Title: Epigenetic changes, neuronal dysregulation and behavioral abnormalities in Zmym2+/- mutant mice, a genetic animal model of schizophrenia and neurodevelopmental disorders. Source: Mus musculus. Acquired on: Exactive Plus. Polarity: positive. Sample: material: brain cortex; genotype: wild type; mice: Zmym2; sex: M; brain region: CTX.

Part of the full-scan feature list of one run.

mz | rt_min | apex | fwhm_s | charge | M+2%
619.546 | 11.75 | 1.4e5 | 3 | - | -
851.711 | 11.75 | 2.4e5 | 10 | 1 | 19
917.701 | 11.75 | 6.2e5 | 3 | 1 | 28
910.787 | 11.76 | 5.4e5 | 4 | 1 | 26
847.759 | 11.76 | 2.6e5 | 10 | - | -
867.684 | 11.76 | 9.9e4 | 10 | - | -
840.715 | 11.77 | 2.2e5 | 5 | 1 | -
1034.853 | 11.77 | 7.5e4 | 5 | 1 | -
690.619 | 11.78 | 5.8e5 | 4 | 1 | 17
704.635 | 11.78 | 2.8e5 | 3 | 1 | 14
711.548 | 11.78 | 2.2e5 | 4 | 1 | -
695.575 | 11.78 | 5.8e5 | 4 | 1 | 17
834.756 | 11.79 | 7.0e5 | 6 | - | -
839.711 | 11.79 | 3.7e5 | 6 | - | -
855.685 | 11.79 | 1.4e5 | 6 | 1 | -
835.759 | 11.80 | 3.7e5 | 6 | - | -
1001.758 | 11.80 | 1.1e5 | 3 | 1 | -
629.564 | 11.80 | 8.7e4 | 5 | - | -
996.803 | 11.80 | 2.1e5 | 4 | 1 | 32
845.689 | 11.80 | 8.5e4 | 6 | - | -
613.590 | 11.81 | 1.9e5 | 6 | 1 | -
591.609 | 11.81 | 1.8e5 | 5 | 1 | -
608.635 | 11.82 | 4.4e5 | 5 | 1 | -
843.685 | 11.82 | 3.5e5 | 6 | - | -
645.559 | 11.83 | 3.6e5 | 5 | - | -
844.688 | 11.83 | 2.2e5 | 6 | - | -
640.605 | 11.83 | 1.6e5 | 5 | 1 | -
661.534 | 11.83 | 1.1e5 | 6 | 1 | -
654.619 | 11.83 | 1.2e5 | 4 | 1 | -
943.717 | 11.84 | 4.9e5 | 4 | 1 | 28
646.563 | 11.84 | 2.0e5 | 5 | 1 | -
886.788 | 11.84 | 1.4e5 | 4 | 1 | -
872.772 | 11.84 | 6.9e5 | 4 | 1 | -
824.767 | 11.84 | 5.4e5 | 6 | - | -
936.803 | 11.84 | 4.4e5 | 4 | 1 | 25
877.727 | 11.84 | 4.2e5 | 4 | 1 | 25
893.701 | 11.84 | 1.4e5 | 4 | 1 | -
634.651 | 11.85 | 1.8e5 | 7 | 1 | -
831.686 | 11.87 | 2.7e5 | 5 | 1 | 20
226.181 | 11.87 | 8.0e4 | 197 | - | -
596.635 | 11.87 | 1.2e5 | 6 | 1 | -
639.606 | 11.87 | 7.3e4 | 7 | - | -
710.703 | 11.88 | 2.6e5 | 6 | 1 | -
860.772 | 11.88 | 1.5e5 | 9 | - | -
715.658 | 11.88 | 1.3e5 | 6 | 1 | -
724.719 | 11.88 | 1.1e5 | 5 | 1 | -
972.803 | 11.90 | 7.1e5 | 3 | 1 | 25
977.759 | 11.90 | 3.7e5 | 3 | 1 | 29
993.733 | 11.90 | 1.9e5 | 3 | 1 | 30
865.727 | 11.90 | 1.1e5 | 6 | 1 | -
861.775 | 11.90 | 9.8e4 | 7 | - | -
854.730 | 11.91 | 3.8e5 | 8 | 1 | -
986.819 | 11.91 | 1.3e5 | 3 | 1 | 31
633.560 | 11.91 | 1.5e5 | 5 | 1 | -
853.727 | 11.92 | 6.4e5 | 8 | - | -
869.700 | 11.92 | 2.3e5 | 8 | - | -
948.803 | 11.92 | 2.1e5 | 7 | 1 | 39
953.759 | 11.92 | 1.4e5 | 4 | 1 | -
666.620 | 11.93 | 1.7e5 | 4 | 1 | -
680.635 | 11.93 | 7.3e4 | 4 | - | -
903.743 | 11.94 | 4.0e5 | 4 | 1 | 19
671.575 | 11.94 | 1.7e5 | 4 | 1 | -
898.787 | 11.94 | 6.1e5 | 5 | 1 | -
919.717 | 11.94 | 1.6e5 | 4 | 1 | 33
912.802 | 11.94 | 1.5e5 | 5 | 1 | -
279.160 | 11.94 | 1.3e5 | 273 | - | -
870.704 | 11.96 | 1.3e5 | 8 | - | -
879.742 | 11.98 | 6.1e5 | 4 | 1 | 19
841.727 | 11.98 | 5.6e5 | 5 | 1 | 18
895.716 | 11.98 | 2.6e5 | 4 | 1 | 23
888.802 | 11.98 | 2.1e5 | 5 | 1 | 27
857.700 | 11.98 | 2.1e5 | 6 | 1 | -
622.651 | 11.98 | 2.1e5 | 6 | 1 | -
605.624 | 11.98 | 7.3e4 | 6 | - | -
627.606 | 11.98 | 8.3e4 | 6 | - | -
551.503 | 12.02 | 8.1e4 | 5 | - | -
729.674 | 12.04 | 1.1e5 | 5 | - | -
650.719 | 12.04 | 7.9e4 | 10 | - | -
738.735 | 12.06 | 8.7e4 | 5 | 1 | -
901.806 | 12.06 | 4.5e5 | 5 | - | -
724.719 | 12.06 | 2.3e5 | 6 | 1 | -
914.818 | 12.06 | 1.6e5 | 4 | - | -
921.732 | 12.06 | 1.6e5 | 4 | - | -
615.606 | 12.06 | 7.1e4 | 5 | - | -
610.651 | 12.07 | 1.0e5 | 5 | 1 | -
940.823 | 12.07 | 9.9e4 | 4 | - | -
863.791 | 12.08 | 2.0e5 | 8 | - | -
922.736 | 12.08 | 1.1e5 | 4 | 1 | -
236.062 | 12.08 | 7.8e4 | 50 | - | -
945.732 | 12.08 | 4.4e5 | 4 | 1 | 29
938.819 | 12.08 | 4.0e5 | 4 | 1 | -
883.715 | 12.08 | 8.2e4 | 5 | - | -
862.787 | 12.11 | 3.5e5 | 9 | - | -
867.742 | 12.11 | 2.0e5 | 7 | 1 | -
871.716 | 12.12 | 7.6e5 | 5 | 1 | 22
656.638 | 12.13 | 8.1e4 | 4 | - | -
647.576 | 12.14 | 3.4e5 | 4 | 1 | 16
663.549 | 12.14 | 7.2e4 | 3 | 1 | -
642.622 | 12.15 | 1.2e5 | 5 | 1 | -
950.819 | 12.15 | 3.0e5 | 4 | - | -
